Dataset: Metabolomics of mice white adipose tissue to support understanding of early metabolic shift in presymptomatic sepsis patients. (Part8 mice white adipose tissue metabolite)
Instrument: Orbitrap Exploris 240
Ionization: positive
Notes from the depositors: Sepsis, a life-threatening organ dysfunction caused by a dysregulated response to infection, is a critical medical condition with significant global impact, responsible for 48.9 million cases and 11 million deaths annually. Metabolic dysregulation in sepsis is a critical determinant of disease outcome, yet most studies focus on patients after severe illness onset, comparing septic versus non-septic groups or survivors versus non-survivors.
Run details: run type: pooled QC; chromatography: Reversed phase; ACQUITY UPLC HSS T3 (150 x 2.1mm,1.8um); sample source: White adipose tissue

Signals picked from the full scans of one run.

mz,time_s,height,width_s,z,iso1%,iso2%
548.452,529,1.7e5,7,-,-,-
868.656,529,7.8e5,4,1,68,-
316.321,529,7.6e5,4,-,-,-
457.357,529,5.6e5,4,-,-,-
427.328,529,4.7e5,3,1,39,-
426.322,529,3.9e5,4,-,-,-
503.290,529,3.8e5,5,-,-,-
116.071,529,2.1e5,10,-,-,-
183.138,529,1.4e5,16,-,-,-
778.597,530,8.4e5,4,-,-,-
784.556,530,7.6e5,3,-,-,-
581.232,530,6.9e5,5,-,-,-
613.169,530,5.2e5,5,-,-,-
267.172,530,5.0e5,4,-,-,-
635.151,530,1.9e5,5,-,-,-
349.259,531,7.3e5,3,-,-,-
681.996,531,1.7e5,9,-,-,-
543.340,531,1.5e5,4,-,-,-
387.214,531,4.9e5,3,-,-,-
239.070,531,3.0e5,3,-,-,-
310.201,531,2.8e5,4,-,-,-
248.258,532,5.4e5,3,-,-,-
380.301,532,3.0e5,3,-,-,-
351.099,532,2.1e5,3,-,-,-
328.215,532,1.6e5,3,-,-,-
267.195,532,1.1e5,11,-,-,-
125.096,532,9.6e4,15,-,-,-
195.102,533,5.0e5,3,-,-,-
265.216,533,4.7e5,5,-,-,-
344.185,533,2.0e5,3,-,-,-
177.091,533,1.9e5,3,-,-,-
207.174,533,1.8e5,17,-,-,-
297.242,533,1.2e5,33,-,-,-
84.044,533,9.0e4,4,-,-,-
269.247,533,5.0e5,4,1,20,-
223.096,533,3.9e5,3,-,-,-
298.877,533,1.3e5,11,-,-,-
128.107,533,9.7e4,4,-,-,-
372.892,534,8.6e4,5,-,-,-
360.324,534,4.6e5,13,1,24,-
